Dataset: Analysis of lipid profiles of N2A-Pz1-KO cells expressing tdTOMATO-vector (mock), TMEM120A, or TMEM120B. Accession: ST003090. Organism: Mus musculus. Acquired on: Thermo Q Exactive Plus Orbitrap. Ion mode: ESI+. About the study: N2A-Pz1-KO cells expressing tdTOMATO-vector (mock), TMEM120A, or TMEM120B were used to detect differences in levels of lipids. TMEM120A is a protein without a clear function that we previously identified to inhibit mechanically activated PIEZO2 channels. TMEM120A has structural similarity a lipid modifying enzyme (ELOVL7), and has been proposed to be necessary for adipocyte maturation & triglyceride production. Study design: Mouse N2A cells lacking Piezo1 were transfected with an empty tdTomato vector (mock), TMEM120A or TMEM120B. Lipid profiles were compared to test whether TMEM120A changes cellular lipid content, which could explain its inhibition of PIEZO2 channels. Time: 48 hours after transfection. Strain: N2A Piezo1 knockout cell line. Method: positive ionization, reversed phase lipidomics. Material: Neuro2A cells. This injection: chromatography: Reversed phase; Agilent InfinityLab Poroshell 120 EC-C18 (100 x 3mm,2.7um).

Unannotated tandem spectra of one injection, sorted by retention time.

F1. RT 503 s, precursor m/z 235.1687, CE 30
#1 57.071 [6]
#2 132.958 [100]
#3 150.969 [93]
#4 174.968 [5]
#5 175.005 [7]
#6 179.106 [9]
#7 192.979 [11]
#8 193.016 [5]
#9 235.169 [50]

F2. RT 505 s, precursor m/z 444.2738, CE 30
#1 102.128 [100]
#2 199.072 [5]

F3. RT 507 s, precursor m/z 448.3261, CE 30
#1 88.113 [100]

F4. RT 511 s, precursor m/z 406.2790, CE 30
#1 62.982 [8]
#2 65.053 [4]
#3 97.036 [12]
#4 111.008 [4]
#5 129.018 [81]
#6 185.080 [100]
#7 259.153 [44]
#8 290.105 [6]
#9 384.313 [5]

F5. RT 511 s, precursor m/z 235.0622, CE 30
#1 132.958 [100]
#2 150.969 [92]
#3 155.974 [5]
#4 174.968 [5]
#5 175.005 [8]
#6 192.979 [11]
#7 193.016 [7]

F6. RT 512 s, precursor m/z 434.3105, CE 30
#1 74.097 [100]
#2 98.984 [4]

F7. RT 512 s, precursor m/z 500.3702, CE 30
#1 102.128 [100]

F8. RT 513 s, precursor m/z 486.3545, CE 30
#1 88.113 [100]

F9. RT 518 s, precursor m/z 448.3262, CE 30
#1 88.113 [100]

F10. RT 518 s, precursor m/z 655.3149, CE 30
#1 83.050 [40]
#2 181.026 [39]
#3 227.047 [14]
#4 283.109 [21]
#5 313.119 [64]
#6 369.182 [47]
#7 487.126 [19]
#8 543.190 [84]
#9 599.252 [99]
#10 655.315 [100]

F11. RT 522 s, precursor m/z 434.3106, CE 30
#1 74.097 [100]
#2 98.985 [7]

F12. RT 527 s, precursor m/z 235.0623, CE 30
#1 132.958 [100]
#2 150.969 [94]
#3 155.974 [4]
#4 174.968 [4]
#5 175.004 [8]
#6 192.979 [10]
#7 193.000 [5]
#8 193.016 [7]

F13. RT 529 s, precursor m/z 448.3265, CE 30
#1 88.113 [100]

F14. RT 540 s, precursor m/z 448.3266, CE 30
#1 88.113 [100]

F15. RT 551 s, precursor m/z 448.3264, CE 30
#1 88.113 [100]

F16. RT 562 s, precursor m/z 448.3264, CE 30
#1 88.113 [100]

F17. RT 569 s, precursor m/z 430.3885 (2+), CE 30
#1 88.113 [6]
#2 311.294 [100]
#3 430.388 [54]

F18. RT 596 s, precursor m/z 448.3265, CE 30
#1 88.113 [100]

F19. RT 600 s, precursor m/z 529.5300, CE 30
#1 86.097 [4]
#2 104.107 [20]
#3 120.966 [4]
#4 184.073 [30]
#5 256.263 [100]
#6 486.268 [5]

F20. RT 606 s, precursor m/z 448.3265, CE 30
#1 88.113 [100]

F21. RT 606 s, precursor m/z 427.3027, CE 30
#1 74.097 [2]
#2 95.086 [2]
#3 97.033 [3]
#4 97.039 [4]
#5 159.850 [1]
#6 167.960 [2]
#7 392.738 [2]
#8 410.298 [3]
#9 410.343 [4]
#10 427.302 [100]

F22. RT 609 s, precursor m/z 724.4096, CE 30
#1 88.113 [100]

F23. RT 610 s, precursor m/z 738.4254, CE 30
#1 60.082 [5]
#2 102.128 [100]

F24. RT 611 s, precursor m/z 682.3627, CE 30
#1 86.097 [5]
#2 97.037 [5]
#3 184.073 [100]
#4 337.023 [4]
#5 525.180 [6]
#6 581.242 [14]
#7 637.305 [16]
#8 650.439 [12]

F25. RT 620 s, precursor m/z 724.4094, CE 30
#1 88.113 [100]

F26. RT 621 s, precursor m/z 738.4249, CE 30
#1 60.082 [5]
#2 102.128 [100]
#3 184.073 [6]

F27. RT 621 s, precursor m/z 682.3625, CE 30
#1 86.097 [5]
#2 184.073 [100]
#3 581.237 [7]
#4 637.304 [8]
#5 650.440 [12]

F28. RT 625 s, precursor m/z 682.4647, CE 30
#1 72.003 [10]
#2 86.097 [7]
#3 184.073 [100]
#4 650.438 [8]

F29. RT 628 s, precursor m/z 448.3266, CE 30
#1 88.113 [100]

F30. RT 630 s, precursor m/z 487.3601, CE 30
#1 88.113 [2]
#2 95.086 [1]
#3 97.038 [1]
#4 102.128 [1]
#5 146.981 [3]
#6 238.260 [1]
#7 271.698 [1]
#8 341.304 [3]
#9 367.320 [1]
#10 487.359 [100]

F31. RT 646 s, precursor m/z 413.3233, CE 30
#1 413.208 [1]
#2 413.323 [100]
#3 413.438 [1]

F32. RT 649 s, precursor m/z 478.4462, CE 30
#1 88.113 [100]

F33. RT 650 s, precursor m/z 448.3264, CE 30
#1 88.113 [100]

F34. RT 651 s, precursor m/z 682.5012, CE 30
#1 86.097 [6]
#2 184.073 [100]
#3 650.475 [13]

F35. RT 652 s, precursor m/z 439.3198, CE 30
#1 88.113 [1]
#2 89.926 [1]
#3 97.035 [3]
#4 154.940 [1]
#5 162.854 [1]
#6 256.179 [1]
#7 421.307 [2]
#8 430.809 [1]
#9 439.320 [100]

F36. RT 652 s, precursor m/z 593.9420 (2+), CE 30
#1 89.060 [18]
#2 124.076 [15]
#3 133.086 [23]
#4 306.919 [25]
#5 318.918 [15]
#6 447.845 [19]
#7 474.870 [46]
#8 492.880 [94]
#9 533.885 [40]
#10 551.893 [100]

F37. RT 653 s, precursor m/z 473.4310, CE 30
#1 88.113 [100]

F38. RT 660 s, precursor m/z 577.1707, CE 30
#1 174.127 [100]

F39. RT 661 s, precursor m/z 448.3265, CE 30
#1 88.113 [100]
#2 171.138 [8]
#3 199.169 [6]

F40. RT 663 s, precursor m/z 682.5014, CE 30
#1 86.097 [7]
#2 97.038 [9]
#3 184.073 [100]
#4 650.474 [9]

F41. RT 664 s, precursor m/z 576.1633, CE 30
#1 97.035 [4]
#2 104.108 [5]
#3 184.073 [9]
#4 230.930 [100]
#5 561.139 [40]

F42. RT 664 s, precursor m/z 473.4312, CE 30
#1 71.388 [14]
#2 71.392 [14]
#3 88.113 [100]
#4 97.039 [9]

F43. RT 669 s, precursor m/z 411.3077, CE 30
#1 81.070 [1]
#2 97.038 [1]
#3 257.992 [1]
#4 326.210 [1]
#5 327.079 [1]
#6 411.307 [100]

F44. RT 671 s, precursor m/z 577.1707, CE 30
#1 174.128 [100]

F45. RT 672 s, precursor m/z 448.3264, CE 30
#1 88.113 [100]

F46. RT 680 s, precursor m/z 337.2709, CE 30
#1 63.997 [3]
#2 71.086 [3]
#3 81.070 [3]
#4 85.949 [3]
#5 97.035 [5]
#6 97.040 [3]
#7 183.935 [3]
#8 337.270 [100]

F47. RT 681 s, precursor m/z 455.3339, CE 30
#1 84.029 [2]
#2 88.112 [2]
#3 97.034 [7]
#4 97.040 [4]
#5 102.128 [5]
#6 137.101 [2]
#7 201.126 [4]
#8 277.213 [2]
#9 438.333 [5]
#10 455.333 [100]

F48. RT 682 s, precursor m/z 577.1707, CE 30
#1 174.127 [100]

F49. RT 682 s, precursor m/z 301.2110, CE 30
#1 57.944 [1]
#2 83.106 [1]
#3 97.031 [1]
#4 97.038 [3]
#5 109.101 [2]
#6 147.850 [1]
#7 165.812 [1]
#8 279.058 [2]
#9 284.293 [1]
#10 301.211 [100]

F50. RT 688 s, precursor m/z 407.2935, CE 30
#1 64.919 [3]
#2 72.828 [5]
#3 72.833 [6]
#4 72.838 [6]
#5 72.841 [4]
#6 79.607 [3]
#7 84.597 [3]
#8 97.036 [5]
#9 332.483 [3]
#10 407.292 [100]

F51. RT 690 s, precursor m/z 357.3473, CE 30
#1 62.061 [100]
#2 357.348 [12]

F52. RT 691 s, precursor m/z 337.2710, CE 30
#1 57.071 [5]
#2 69.071 [4]
#3 81.070 [6]
#4 95.086 [7]
#5 97.038 [8]
#6 100.134 [3]
#7 109.102 [7]
#8 170.992 [4]
#9 260.120 [3]
#10 337.271 [100]

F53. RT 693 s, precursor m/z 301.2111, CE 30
#1 65.935 [3]
#2 71.050 [3]
#3 97.033 [3]
#4 97.038 [6]
#5 143.937 [3]
#6 173.133 [3]
#7 189.112 [4]
#8 237.756 [3]
#9 301.211 [100]

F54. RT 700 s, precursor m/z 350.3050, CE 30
#1 74.097 [93]
#2 76.875 [38]
#3 97.038 [56]
#4 133.104 [41]
#5 265.996 [48]
#6 350.304 [100]

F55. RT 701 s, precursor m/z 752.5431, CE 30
#1 86.097 [8]
#2 97.039 [4]
#3 184.073 [100]
#4 720.516 [12]

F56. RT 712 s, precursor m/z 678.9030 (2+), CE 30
#1 126.055 [29]
#2 138.055 [19]
#3 144.065 [20]
#4 184.073 [10]
#5 186.076 [27]
#6 204.086 [34]
#7 264.268 [100]
#8 265.271 [13]
#9 274.092 [25]
#10 520.508 [24]

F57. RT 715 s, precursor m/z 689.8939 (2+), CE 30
#1 264.268 [100]
#2 265.272 [9]
#3 282.280 [6]
#4 314.084 [20]
#5 347.094 [6]
#6 365.105 [11]
#7 550.173 [27]
#8 568.184 [62]
#9 859.281 [8]
#10 884.601 [6]

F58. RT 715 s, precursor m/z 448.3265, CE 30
#1 88.113 [100]

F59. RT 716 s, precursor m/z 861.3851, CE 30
#1 88.113 [100]

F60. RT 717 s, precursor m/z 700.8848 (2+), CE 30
#1 226.068 [5]
#2 264.268 [28]
#3 314.084 [51]
#4 520.510 [5]
#5 700.885 [8]
#6 722.548 [6]
#7 884.607 [26]
#8 885.605 [8]
#9 1087.686 [100]
#10 1088.687 [37]
